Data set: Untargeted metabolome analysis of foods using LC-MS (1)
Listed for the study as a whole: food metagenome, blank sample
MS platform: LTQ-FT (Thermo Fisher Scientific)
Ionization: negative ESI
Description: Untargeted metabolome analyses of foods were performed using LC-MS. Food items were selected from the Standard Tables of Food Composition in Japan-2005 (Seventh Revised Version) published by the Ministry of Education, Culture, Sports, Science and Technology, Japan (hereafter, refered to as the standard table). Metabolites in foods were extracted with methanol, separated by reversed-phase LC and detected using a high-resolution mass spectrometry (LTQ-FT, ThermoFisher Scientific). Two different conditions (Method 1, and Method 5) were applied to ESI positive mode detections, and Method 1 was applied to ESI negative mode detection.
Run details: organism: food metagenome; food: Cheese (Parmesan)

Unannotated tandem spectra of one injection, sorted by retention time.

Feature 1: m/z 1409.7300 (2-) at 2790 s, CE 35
* 1007.3688 : 7
* 1145.5614 : 6
* 1146.7622 : 10
* 1147.7163 : 5
* 1214.8760 : 6
* 1242.6584 : 31
* 1243.6627 : 49
* 1244.6938 : 25
* 1245.6741 : 6
* 1289.0667 : 6
* 1337.0291 : 9
* 1337.8777 : 21
* 1346.4767 : 100
* 1371.7461 : 9
* 1372.7620 : 5
* 1381.1060 : 8
* 1388.7786 : 9
* 1389.7106 : 24
* 1390.3721 : 23
* 1393.4174 : 31
* 1430.3632 : 6
* 1431.5945 : 16
* 1432.7263 : 7
* 1558.6876 : 12
* 1559.8354 : 36
* 1560.8123 : 36
* 1561.8097 : 10
* 1578.7371 : 6

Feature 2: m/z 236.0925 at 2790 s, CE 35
* 87.8846 : 100
* 102.9519 : 3
* 118.0320 : 3
* 147.0251 : 75
* 164.0046 : 40
* 173.9737 : 2
* 175.2021 : 2
* 192.0894 : 20
* 218.0405 : 6

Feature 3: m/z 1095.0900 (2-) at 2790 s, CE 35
* 878.4535 : 5
* 879.5988 : 33
* 880.6635 : 5
* 886.6711 : 35
* 887.5289 : 4
* 912.9219 : 10
* 921.8376 : 28
* 987.8607 : 15
* 1021.8430 : 8
* 1037.4341 : 6
* 1053.2833 : 6
* 1054.5461 : 5
* 1059.5261 : 4
* 1061.5178 : 11
* 1062.3040 : 22
* 1063.7976 : 23
* 1064.7499 : 14
* 1068.4321 : 13
* 1070.8169 : 74
* 1071.6031 : 6
* 1073.8356 : 27
* 1077.2584 : 100
* 1079.8522 : 61
* 1273.5171 : 3
* 1291.6104 : 12
* 1292.6947 : 4
* 1774.0408 : 7
* 1844.0844 : 4

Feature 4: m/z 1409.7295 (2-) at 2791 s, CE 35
* 787.4773 : 14
* 788.4786 : 7
* 1007.0527 : 17
* 1145.6741 : 15
* 1146.6102 : 13
* 1242.6552 : 66
* 1243.6381 : 65
* 1244.6450 : 18
* 1288.5691 : 12
* 1337.0596 : 24
* 1337.8744 : 11
* 1345.9810 : 100
* 1346.8414 : 18
* 1370.7535 : 10
* 1371.6277 : 8
* 1388.8896 : 24
* 1389.7698 : 45
* 1392.4567 : 7
* 1393.1771 : 35
* 1429.9429 : 11
* 1430.7493 : 15
* 1431.7172 : 17
* 1486.6512 : 7
* 1541.7999 : 9
* 1558.7142 : 34
* 1559.7506 : 58
* 1560.7534 : 27
* 1577.8572 : 8

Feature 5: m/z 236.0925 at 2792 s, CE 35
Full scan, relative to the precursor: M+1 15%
* 87.8891 : 100
* 102.9682 : 5
* 118.0383 : 2
* 146.9778 : 64
* 163.9910 : 33
* 174.1223 : 2
* 175.0663 : 2
* 192.0907 : 20
* 218.1139 : 7

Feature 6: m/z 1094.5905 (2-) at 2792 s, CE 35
* 865.8539 : 4
* 878.2844 : 4
* 879.6287 : 30
* 880.5956 : 9
* 886.8049 : 40
* 912.8317 : 12
* 921.8362 : 45
* 987.8157 : 9
* 1022.0627 : 4
* 1037.2983 : 13
* 1053.3000 : 10
* 1056.3644 : 6
* 1058.9513 : 4
* 1061.9558 : 29
* 1062.6064 : 15
* 1063.8845 : 18
* 1064.6639 : 5
* 1065.3131 : 11
* 1068.3870 : 15
* 1070.9055 : 90
* 1071.6986 : 6
* 1073.8276 : 30
* 1077.3065 : 100
* 1079.8802 : 67
* 1274.6472 : 5
* 1291.6210 : 13
* 1292.5751 : 6
* 1773.9221 : 6

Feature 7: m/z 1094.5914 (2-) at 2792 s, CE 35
* 879.6606 : 50
* 886.6019 : 50
* 887.2662 : 7
* 912.5922 : 8
* 921.7185 : 55
* 987.6077 : 14
* 1021.9895 : 8
* 1037.3613 : 17
* 1053.1113 : 16
* 1055.1405 : 7
* 1056.0039 : 6
* 1058.7849 : 6
* 1061.8765 : 35
* 1062.6606 : 8
* 1063.6804 : 34
* 1064.5034 : 15
* 1065.1372 : 9
* 1067.9568 : 12
* 1068.5889 : 10
* 1070.7130 : 100
* 1073.7754 : 28
* 1076.9928 : 96
* 1077.6837 : 22
* 1079.6262 : 69
* 1080.2623 : 14
* 1273.6088 : 6
* 1291.5555 : 28
* 1773.8800 : 9

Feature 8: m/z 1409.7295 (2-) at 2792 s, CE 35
* 787.4333 : 14
* 1145.7701 : 15
* 1146.7627 : 20
* 1214.5940 : 11
* 1242.7969 : 62
* 1243.6963 : 88
* 1244.6644 : 52
* 1245.6398 : 11
* 1288.9691 : 19
* 1337.4827 : 39
* 1346.2050 : 100
* 1346.9285 : 81
* 1371.7535 : 16
* 1381.0281 : 19
* 1389.0146 : 19
* 1390.0011 : 65
* 1390.8440 : 12
* 1393.0348 : 27
* 1393.7180 : 18
* 1430.7252 : 17
* 1431.6715 : 19
* 1432.7421 : 14
* 1541.7686 : 10
* 1558.7168 : 23
* 1559.7249 : 67
* 1560.7748 : 70
* 1561.7484 : 18
* 1578.8323 : 12

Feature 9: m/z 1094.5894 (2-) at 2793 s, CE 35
* 879.5522 : 41
* 880.7107 : 8
* 886.7919 : 57
* 912.9277 : 11
* 921.7605 : 44
* 987.5817 : 7
* 988.2258 : 9
* 1021.9249 : 6
* 1037.4260 : 17
* 1053.0570 : 7
* 1053.7394 : 8
* 1055.2712 : 8
* 1056.3701 : 7
* 1062.0643 : 40
* 1062.7500 : 13
* 1063.9410 : 36
* 1065.1073 : 9
* 1068.4102 : 20
* 1069.2072 : 6
* 1070.9506 : 100
* 1071.7104 : 10
* 1073.8887 : 38
* 1076.9937 : 70
* 1077.6877 : 69
* 1079.8948 : 86
* 1291.5850 : 18
* 1292.7024 : 6
* 1773.7687 : 6

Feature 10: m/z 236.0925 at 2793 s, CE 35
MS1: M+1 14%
* 87.9421 : 100
* 102.9309 : 5
* 118.0460 : 2
* 147.0035 : 75
* 164.0711 : 36
* 174.0546 : 2
* 175.0770 : 2
* 192.1181 : 24
* 218.0894 : 3

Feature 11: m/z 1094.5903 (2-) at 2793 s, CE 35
* 751.6073 : 4
* 878.1266 : 5
* 879.6030 : 36
* 886.6893 : 42
* 912.7611 : 10
* 921.7295 : 35
* 987.5731 : 6
* 1021.9574 : 5
* 1037.1396 : 11
* 1049.4060 : 5
* 1053.0757 : 6
* 1054.9849 : 4
* 1058.7788 : 4
* 1061.9844 : 38
* 1063.6404 : 29
* 1064.7710 : 21
* 1068.1472 : 8
* 1068.7820 : 4
* 1070.6213 : 56
* 1071.3209 : 22
* 1073.6050 : 30
* 1074.2406 : 6
* 1077.0635 : 100
* 1077.7944 : 17
* 1079.6814 : 61
* 1273.6465 : 4
* 1291.6687 : 16
* 1773.9929 : 7

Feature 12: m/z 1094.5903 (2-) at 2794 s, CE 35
* 879.0415 : 11
* 879.6761 : 31
* 880.6865 : 19
* 886.5625 : 22
* 887.1956 : 51
* 912.8888 : 15
* 921.8434 : 46
* 922.6554 : 11
* 987.8953 : 13
* 1037.3202 : 12
* 1053.4437 : 13
* 1062.0306 : 26
* 1062.8086 : 24
* 1064.0220 : 37
* 1064.7815 : 20
* 1065.6946 : 8
* 1068.3302 : 13
* 1069.2460 : 12
* 1070.9568 : 100
* 1071.7173 : 34
* 1073.6868 : 13
* 1074.3251 : 25
* 1077.0254 : 60
* 1077.8190 : 96
* 1079.9207 : 76
* 1080.6832 : 24
* 1291.6306 : 16
* 1292.6448 : 9
